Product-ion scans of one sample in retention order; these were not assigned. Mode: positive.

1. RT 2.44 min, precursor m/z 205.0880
205.092 1000 | 183.077 109 | 161.066 85 | 193.065 80 | 194.076 75 | 131.075 69 | 164.059 68 | 179.028 68 | 181.063 66 | 122.985 64

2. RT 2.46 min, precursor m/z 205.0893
205.090 1000 | 183.077 257 | 161.063 128 | 171.065 57 | 187.104 56 | 179.134 51 | 185.975 51 | 173.081 49 | 184.072 49 | 136.066 47

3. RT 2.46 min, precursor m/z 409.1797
409.185 1000 | 407.192 510 | 263.116 107 | 205.082 84 | 268.080 84 | 265.138 80 | 376.048 79 | 200.240 76 | 367.082 76 | 151.042 75

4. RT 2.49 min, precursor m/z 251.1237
251.127 1000 | 235.123 790 | 240.065 513 | 82.026 434 | 211.988 421 | 228.108 421 | 168.054 408 | 172.968 408 | 226.967 408 | 150.106 382

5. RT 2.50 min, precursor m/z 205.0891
205.089 1000 | 161.064 150 | 183.077 146 | 141.092 94 | 138.037 61 | 95.092 57 | 97.919 57 | 157.989 57 | 189.042 56 | 193.034 56

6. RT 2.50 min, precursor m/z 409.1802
407.187 1000 | 409.185 583 | 349.180 179 | 278.161 119 | 221.072 115 | 334.137 101 | 395.861 95 | 407.263 87 | 350.189 84 | 194.125 80

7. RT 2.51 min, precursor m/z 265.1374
265.140 1000 | 220.098 583 | 155.109 493 | 247.136 493 | 246.078 465 | 173.099 458 | 243.068 458 | 193.997 451 | 139.054 444 | 244.084 444

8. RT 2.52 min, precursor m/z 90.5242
88.023 1000 | 79.019 185 | 88.002 157 | 81.990 137

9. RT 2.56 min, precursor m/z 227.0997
227.103 1000 | 167.073 244 | 205.089 205 | 209.078 139 | 186.953 109 | 189.043 103 | 191.132 102 | 161.062 98 | 149.091 89 | 183.074 89

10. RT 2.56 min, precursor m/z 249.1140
249.116 1000 | 228.070 236 | 183.074 232 | 185.082 221 | 231.123 207 | 193.068 205 | 184.066 176 | 227.107 169 | 233.067 144 | 179.065 142

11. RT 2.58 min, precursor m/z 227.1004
227.104 1000 | 205.091 143 | 167.071 81 | 189.040 44 | 183.080 42 | 177.049 42 | 161.970 41 | 143.961 38 | 132.057 37 | 203.098 35

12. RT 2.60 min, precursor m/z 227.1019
227.103 1000 | 205.090 166 | 161.063 96 | 209.124 73 | 97.989 68 | 183.077 66 | 207.049 62 | 210.083 59 | 189.045 42 | 160.068 41

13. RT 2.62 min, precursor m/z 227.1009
227.104 1000 | 205.088 152 | 183.073 140 | 207.057 116 | 209.152 108 | 208.049 97 | 203.089 95 | 206.088 95 | 128.020 93 | 121.038 91

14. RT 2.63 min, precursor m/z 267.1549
267.154 1000 | 249.112 618 | 194.068 143 | 146.054 139 | 251.197 131 | 136.022 129 | 176.972 127 | 234.091 127 | 161.064 125 | 225.088 118

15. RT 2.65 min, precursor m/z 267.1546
267.155 1000 | 249.111 715 | 249.147 297 | 250.117 236 | 135.079 157 | 251.115 144 | 79.999 139 | 101.018 132 | 189.090 126 | 182.095 117

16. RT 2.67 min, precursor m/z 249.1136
249.115 1000 | 231.122 188 | 213.112 125 | 227.101 115 | 189.045 103 | 233.071 95 | 195.100 58 | 189.095 55 | 157.081 54 | 204.076 45

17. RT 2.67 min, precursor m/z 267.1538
267.156 1000 | 249.111 943 | 159.081 235 | 250.116 186 | 203.072 184 | 187.079 149 | 231.100 130 | 81.074 119 | 138.059 119 | 213.126 110

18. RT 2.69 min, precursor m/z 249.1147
249.116 1000 | 227.104 203 | 231.121 195 | 213.114 130 | 183.077 80 | 175.094 78 | 157.086 73 | 205.093 55 | 189.040 53 | 232.125 50

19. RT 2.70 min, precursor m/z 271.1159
271.117 1000 | 249.113 86 | 261.102 58 | 196.088 57 | 177.017 55 | 141.963 53 | 212.098 53 | 245.049 53 | 262.110 51 | 130.054 50

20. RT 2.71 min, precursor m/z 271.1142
211.204 1000 | 233.074 868 | 154.065 736 | 250.094 679 | 240.145 661 | 251.081 642 | 161.064 623 | 232.054 623 | 128.015 613 | 192.071 604

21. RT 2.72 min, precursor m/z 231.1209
231.123 1000 | 157.083 664 | 213.114 645 | 111.080 467 | 206.939 355 | 175.092 324 | 170.114 309 | 151.066 286 | 225.091 286 | 183.077 282

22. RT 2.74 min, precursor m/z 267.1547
249.112 1000 | 267.156 744 | 209.116 174 | 159.077 163 | 129.067 160 | 204.075 139 | 237.109 130 | 172.051 124 | 205.086 119 | 219.099 112

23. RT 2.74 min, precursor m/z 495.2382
495.239 1000 | 437.238 219 | 493.213 70 | 321.125 67 | 323.107 53 | 265.139 52 | 239.114 51 | 267.155 49 | 438.237 48 | 207.108 47

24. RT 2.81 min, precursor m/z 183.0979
183.099 1000 | 160.077 226 | 155.070 223 | 151.068 148 | 172.087 131 | 169.113 121 | 143.065 112 | 154.052 111 | 95.046 105 | 97.969 104

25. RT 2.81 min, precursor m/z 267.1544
267.155 1000 | 249.110 701 | 169.080 112 | 159.077 109 | 224.250 93 | 147.084 85 | 144.091 82 | 151.070 81 | 187.043 81 | 161.069 73

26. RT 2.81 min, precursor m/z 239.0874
239.089 1000 | 169.046 130 | 168.088 96 | 160.043 93 | 221.115 90 | 163.073 88 | 208.086 88 | 167.065 84 | 185.061 84 | 189.104 84

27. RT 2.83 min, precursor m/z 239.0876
239.087 1000 | 120.083 379 | 220.108 188 | 200.052 168 | 182.087 166 | 197.009 164 | 192.109 160 | 149.052 147 | 229.107 138 | 151.036 136

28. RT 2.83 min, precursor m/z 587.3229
587.325 1000 | 585.286 397 | 133.086 260 | 155.068 186 | 177.113 186 | 287.150 138 | 89.057 118 | 90.059 118 | 481.282 113 | 584.293 103

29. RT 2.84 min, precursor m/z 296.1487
296.152 1000 | 277.114 103 | 133.087 81 | 89.056 63 | 177.107 59 | 166.091 43 | 227.105 43 | 243.025 43 | 102.067 41 | 155.099 40

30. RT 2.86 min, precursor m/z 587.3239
585.288 1000 | 587.324 299 | 584.300 149 | 133.084 144 | 89.058 137 | 177.110 100 | 331.101 85 | 111.041 78 | 307.158 76 | 481.277 63

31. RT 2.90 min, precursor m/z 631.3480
631.352 1000 | 629.314 333 | 133.085 231 | 155.068 228 | 137.057 116 | 87.042 112 | 287.146 112 | 267.160 109 | 173.082 108 | 217.106 101

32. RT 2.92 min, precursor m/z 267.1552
267.158 1000 | 249.112 182 | 99.044 40 | 250.117 40 | 250.154 40 | 216.079 25 | 173.058 24 | 204.076 24 | 159.077 24 | 213.126 23

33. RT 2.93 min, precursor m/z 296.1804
133.086 1000 | 89.059 694 | 177.111 505 | 102.068 308 | 155.099 239 | 296.183 201 | 139.051 197 | 199.122 183 | 279.139 174 | 277.164 142

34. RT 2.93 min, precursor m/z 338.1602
338.162 1000 | 89.057 180 | 181.050 177 | 315.155 163 | 329.194 127 | 87.043 121 | 336.153 121 | 321.123 114 | 167.069 112 | 197.115 109

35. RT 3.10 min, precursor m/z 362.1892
133.085 1000 | 89.059 747 | 177.112 540 | 155.100 511 | 362.192 349 | 221.138 285 | 199.124 193 | 124.079 181 | 102.065 124 | 80.053 123

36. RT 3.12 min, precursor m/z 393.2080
133.085 1000 | 391.194 864 | 89.058 861 | 188.101 831 | 166.088 818 | 167.069 806 | 393.203 768 | 232.131 530 | 274.144 505 | 210.115 417

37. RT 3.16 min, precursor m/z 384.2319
133.085 1000 | 177.112 553 | 89.058 457 | 155.098 316 | 124.080 264 | 199.125 241 | 102.065 225 | 221.136 143 | 243.152 133 | 134.087 107

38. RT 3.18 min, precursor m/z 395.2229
188.104 1000 | 166.089 924 | 144.076 869 | 133.087 842 | 89.059 727 | 210.117 641 | 177.108 637 | 232.128 554 | 254.142 426 | 208.081 416

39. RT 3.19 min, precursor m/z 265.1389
265.140 1000 | 209.119 323 | 249.148 294 | 205.091 170 | 235.089 163 | 127.080 128 | 101.062 126 | 125.093 121 | 246.106 121 | 208.083 119

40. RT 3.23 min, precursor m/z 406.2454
133.084 1000 | 177.111 691 | 89.059 519 | 155.096 417 | 221.138 353 | 199.125 225 | 328.868 155 | 102.067 144 | 283.140 139 | 309.177 135

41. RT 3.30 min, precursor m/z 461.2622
133.086 1000 | 188.104 436 | 89.060 431 | 177.110 300 | 254.144 279 | 166.089 248 | 210.112 233 | 181.047 215 | 221.137 205 | 232.131 180

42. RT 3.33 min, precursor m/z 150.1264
150.127 1000 | 105.034 55 | 135.104 52 | 132.002 48 | 104.073 27 | 123.085 27 | 138.927 26 | 146.036 26 | 134.093 25 | 139.045 25

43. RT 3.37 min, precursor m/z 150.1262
150.127 1000 | 132.003 39 | 105.035 33 | 110.007 25 | 128.017 25 | 135.086 21 | 116.971 19 | 135.107 19 | 106.122 9 | 139.122 7

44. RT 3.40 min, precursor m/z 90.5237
88.022 1000 | 79.017 868 | 88.003 583 | 79.908 308

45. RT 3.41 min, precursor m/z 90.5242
79.016 1000 | 88.024 667 | 88.002 391 | 79.090 109 | 78.994 94 | 88.101 78

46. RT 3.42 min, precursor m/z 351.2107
351.213 1000 | 235.093 159 | 349.188 128 | 251.125 87 | 349.158 81 | 235.123 77 | 277.110 70 | 137.092 69 | 293.153 64 | 329.132 62

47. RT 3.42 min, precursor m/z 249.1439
249.147 1000 | 198.083 130 | 172.056 114 | 221.090 114 | 243.997 112 | 173.102 110 | 177.060 105 | 220.753 104 | 237.156 102 | 195.142 97

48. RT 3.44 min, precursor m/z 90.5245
88.022 1000 | 79.014 615 | 80.886 96 | 79.950 76

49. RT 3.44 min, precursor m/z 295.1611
295.157 1000 | 277.154 615 | 278.151 456 | 167.145 290 | 235.092 190 | 159.055 157 | 249.075 143 | 99.061 131 | 193.035 127 | 231.152 123

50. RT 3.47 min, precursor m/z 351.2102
235.098 1000 | 181.087 312 | 349.159 276 | 293.129 272 | 294.996 266 | 349.238 263 | 155.106 239 | 349.108 236 | 349.707 236 | 289.078 233

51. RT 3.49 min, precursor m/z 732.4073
437.235 1000 | 421.144 930 | 613.340 781 | 243.124 772 | 249.110 772 | 661.309 728 | 503.237 702 | 415.247 693 | 569.312 684 | 266.062 658

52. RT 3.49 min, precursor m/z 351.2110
351.213 1000 | 235.091 94 | 321.683 94 | 195.078 93 | 305.125 93 | 251.064 91 | 349.193 91 | 178.078 87 | 217.078 85 | 297.154 83

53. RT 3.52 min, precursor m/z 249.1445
249.145 1000 | 97.031 130 | 241.093 111 | 189.033 106 | 228.129 106 | 227.054 103 | 203.021 97 | 121.097 96 | 185.096 93 | 186.062 93

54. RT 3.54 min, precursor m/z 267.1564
267.154 1000 | 97.100 216 | 108.085 216 | 239.061 194 | 245.093 194 | 151.079 191 | 179.062 191 | 214.893 191 | 120.091 188 | 249.124 184

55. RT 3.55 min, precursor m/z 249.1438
249.147 1000 | 109.061 125 | 241.084 122 | 179.054 118 | 246.169 115 | 158.063 105 | 171.045 105 | 186.092 102 | 191.101 102 | 158.965 96

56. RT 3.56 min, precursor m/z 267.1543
267.155 1000 | 210.111 327 | 236.122 327 | 193.134 319 | 125.062 292 | 258.094 280 | 208.092 275 | 187.040 266 | 217.093 262 | 134.107 258

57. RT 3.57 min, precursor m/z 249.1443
249.145 1000 | 203.055 86 | 238.068 81 | 198.128 73 | 230.095 70 | 187.076 67 | 237.126 66 | 145.096 65 | 123.082 64 | 228.108 63

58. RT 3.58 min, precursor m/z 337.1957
337.200 1000 | 335.186 274 | 176.073 193 | 267.112 174 | 147.056 172 | 180.102 165 | 243.106 155 | 319.189 155 | 320.107 155 | 331.168 155

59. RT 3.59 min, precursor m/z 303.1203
137.059 1000 | 189.082 387 | 263.135 362 | 281.204 362 | 241.077 352 | 163.114 342 | 193.087 342 | 281.059 327 | 181.049 317 | 273.118 317

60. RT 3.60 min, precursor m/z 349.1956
349.199 1000 | 250.128 168 | 211.103 164 | 137.069 90 | 220.091 86 | 347.147 85 | 267.154 80 | 331.722 80 | 207.117 79 | 183.117 77

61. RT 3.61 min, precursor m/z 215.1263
155.107 1000 | 95.082 523 | 137.096 431 | 156.105 423 | 151.076 397 | 119.086 297 | 138.096 284 | 184.064 272 | 111.045 268 | 124.082 268

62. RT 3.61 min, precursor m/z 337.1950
335.184 1000 | 319.183 369 | 222.078 350 | 143.065 342 | 155.102 335 | 252.087 265 | 316.107 258 | 211.106 254 | 309.664 254 | 335.103 254

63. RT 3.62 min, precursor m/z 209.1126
209.115 1000 | 135.120 230 | 109.066 173 | 175.159 149 | 137.093 139 | 133.101 120 | 125.097 115 | 173.136 111 | 193.162 100 | 191.147 94

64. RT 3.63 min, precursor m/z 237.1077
237.111 1000 | 195.097 645 | 224.098 294 | 214.004 271 | 227.081 267 | 179.081 252 | 183.034 244 | 177.057 233 | 97.102 229 | 193.082 221

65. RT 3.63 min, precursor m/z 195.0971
188.978 1000 | 153.951 957 | 110.068 870 | 115.074 870 | 185.083 870 | 173.057 841 | 129.977 768 | 162.048 768 | 155.104 739 | 172.981 725

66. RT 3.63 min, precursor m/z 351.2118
351.213 1000 | 349.196 481 | 349.162 351 | 264.056 135 | 316.202 125 | 298.081 124 | 266.137 122 | 167.111 120 | 174.062 119 | 216.072 115

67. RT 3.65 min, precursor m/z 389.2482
389.250 1000 | 387.197 112 | 352.251 86 | 359.150 81 | 158.088 69 | 305.132 68 | 373.732 67 | 326.700 61 | 221.120 58 | 210.106 57

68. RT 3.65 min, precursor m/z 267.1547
267.158 1000 | 205.112 263 | 232.033 263 | 250.135 259 | 189.126 255 | 191.145 255 | 245.111 251 | 143.099 243 | 130.989 239 | 168.057 235

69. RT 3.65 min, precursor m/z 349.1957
349.195 1000 | 347.180 171 | 319.061 156 | 99.045 148 | 153.088 144 | 293.211 140 | 178.033 125 | 286.028 121 | 324.090 117 | 347.259 117

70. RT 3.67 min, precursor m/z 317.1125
317.114 1000 | 107.048 515 | 185.039 205 | 207.948 200 | 177.008 164 | 139.073 162 | 237.108 140 | 135.116 138 | 160.023 136 | 115.038 133

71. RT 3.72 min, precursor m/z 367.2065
367.206 1000 | 365.197 361 | 99.041 223 | 167.105 205 | 166.094 203 | 267.156 191 | 350.191 172 | 313.131 170 | 307.191 164 | 316.117 150

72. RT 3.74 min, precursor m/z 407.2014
407.204 1000 | 251.127 289 | 173.076 193 | 293.130 177 | 383.701 158 | 405.186 152 | 288.744 148 | 155.102 143 | 244.087 143 | 349.108 137

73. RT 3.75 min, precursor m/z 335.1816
335.184 1000 | 289.184 117 | 207.059 104 | 243.155 98 | 333.172 88 | 230.208 87 | 139.038 85 | 319.183 84 | 224.116 83 | 249.075 83

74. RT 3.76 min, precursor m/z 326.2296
240.161 1000 | 326.228 452 | 308.221 334 | 233.191 331 | 286.277 283 | 251.211 268 | 135.080 252 | 205.188 248 | 194.178 242 | 175.145 233

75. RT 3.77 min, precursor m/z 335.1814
335.183 1000 | 279.152 134 | 332.165 127 | 137.057 123 | 135.081 118 | 303.129 118 | 320.221 118 | 230.988 116 | 312.099 116 | 316.174 116

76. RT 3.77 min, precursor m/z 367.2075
367.205 1000 | 365.198 875 | 365.134 654 | 348.213 548 | 181.054 470 | 349.223 387 | 82.026 364 | 123.080 327 | 229.164 327 | 309.193 313

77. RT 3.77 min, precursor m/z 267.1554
267.154 1000 | 160.991 221 | 155.106 217 | 93.069 210 | 183.095 210 | 99.045 200 | 101.058 200 | 112.115 200 | 256.119 200 | 221.078 197

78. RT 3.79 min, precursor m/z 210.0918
83.084 1000 | 210.096 907 | 128.017 803 | 169.059 446 | 173.136 446 | 164.115 415 | 83.102 373 | 151.075 352 | 190.079 347 | 124.993 332

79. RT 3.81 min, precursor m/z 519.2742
517.277 1000 | 467.777 978 | 204.132 890 | 332.089 846 | 349.197 846 | 267.153 835 | 291.154 835 | 168.105 802 | 402.186 802 | 272.128 791

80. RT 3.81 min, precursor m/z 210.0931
128.015 1000 | 83.084 512 | 210.092 432 | 171.063 304 | 194.162 264 | 111.011 260 | 139.035 260 | 149.059 260 | 181.082 260 | 154.069 256

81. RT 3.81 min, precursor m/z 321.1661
321.167 1000 | 319.185 296 | 304.199 152 | 205.205 150 | 195.098 135 | 312.142 133 | 147.119 117 | 312.191 115 | 167.129 113 | 298.098 112

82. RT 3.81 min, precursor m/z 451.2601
451.266 1000 | 449.242 192 | 335.177 163 | 391.223 140 | 167.067 135 | 235.129 125 | 413.218 109 | 245.143 107 | 377.183 106 | 348.151 103

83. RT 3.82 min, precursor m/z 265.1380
265.140 1000 | 205.080 378 | 231.140 284 | 173.094 281 | 167.065 277 | 191.060 255 | 153.083 248 | 219.133 248 | 217.087 241 | 226.081 241

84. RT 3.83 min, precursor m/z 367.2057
195.099 1000 | 365.191 586 | 367.207 521 | 365.236 365 | 196.101 217 | 331.183 170 | 259.087 156 | 274.105 156 | 320.177 153 | 197.079 151

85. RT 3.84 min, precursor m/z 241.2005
241.202 1000 | 125.104 178 | 123.117 153 | 229.083 119 | 95.089 118 | 90.057 103 | 140.152 102 | 232.069 99 | 165.090 97 | 186.075 97

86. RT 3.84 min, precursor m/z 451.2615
451.265 1000 | 449.251 773 | 431.229 273 | 155.102 227 | 269.136 220 | 432.245 215 | 227.130 208 | 237.108 203 | 431.309 180 | 206.093 178

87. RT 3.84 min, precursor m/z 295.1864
209.118 1000 | 293.183 967 | 211.072 951 | 295.184 789 | 175.122 601 | 107.085 577 | 224.066 577 | 274.082 553 | 229.189 488 | 167.065 479

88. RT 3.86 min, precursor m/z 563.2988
563.302 1000 | 561.324 167 | 545.294 166 | 265.148 161 | 237.111 135 | 267.118 132 | 283.177 120 | 267.164 118 | 133.087 117 | 349.164 117

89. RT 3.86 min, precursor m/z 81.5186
79.020 1000 | 79.519 357

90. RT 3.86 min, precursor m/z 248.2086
248.211 1000 | 183.034 251 | 81.073 211 | 245.090 199 | 191.091 196 | 241.065 196 | 236.125 193 | 165.072 190 | 225.103 190 | 95.085 184

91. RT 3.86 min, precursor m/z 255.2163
255.217 1000 | 209.151 343 | 123.117 307 | 111.114 206 | 98.097 203 | 99.040 203 | 111.047 200 | 181.076 200 | 138.091 188 | 127.071 185

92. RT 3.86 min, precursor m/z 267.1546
267.156 1000 | 206.130 302 | 101.056 267 | 240.105 267 | 169.088 263 | 173.021 263 | 123.118 259 | 249.146 259 | 248.068 254 | 257.108 254

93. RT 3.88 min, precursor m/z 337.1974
337.198 1000 | 335.182 270 | 319.194 125 | 165.090 95 | 176.079 94 | 187.114 93 | 168.114 87 | 279.116 87 | 79.053 85 | 271.085 83

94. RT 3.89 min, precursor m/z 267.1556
267.156 1000 | 209.118 303 | 157.068 267 | 213.125 244 | 255.118 231 | 139.990 205 | 240.118 202 | 205.142 176 | 229.092 176 | 258.069 176

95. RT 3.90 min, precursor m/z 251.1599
251.161 1000 | 233.142 65 | 200.114 59 | 189.131 57 | 151.068 55 | 169.121 49 | 234.153 48 | 137.097 47 | 207.062 47 | 229.988 47

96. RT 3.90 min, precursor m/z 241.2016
241.203 1000 | 231.089 236 | 123.135 154 | 167.075 132 | 143.106 125 | 183.026 120 | 231.121 114 | 202.112 111 | 125.093 109 | 195.105 107

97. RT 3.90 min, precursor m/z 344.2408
326.232 1000 | 310.234 610 | 95.084 594 | 327.229 567 | 328.250 529 | 163.114 438 | 270.103 412 | 163.079 406 | 185.097 380 | 151.119 369

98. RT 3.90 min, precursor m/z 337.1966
337.200 1000 | 335.180 323 | 120.083 146 | 175.148 103 | 196.089 103 | 288.196 101 | 295.164 101 | 260.103 100 | 147.082 94 | 192.146 93

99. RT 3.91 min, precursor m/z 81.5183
79.018 1000 | 78.980 965 | 80.018 914

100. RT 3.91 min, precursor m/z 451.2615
451.264 1000 | 449.254 500 | 433.256 266 | 225.108 234 | 392.213 207 | 335.186 197 | 185.083 191 | 444.435 191 | 231.118 169 | 279.156 165

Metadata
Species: Homo sapiens
Acquired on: maXis
Sample: time: 4 months after first collection (Time2); extract: ethanol-water (1:1); method: maXis Impact, ESI positive; material: hand skin swab
Study: Trace detection 10 volunteers 4 months later Time2
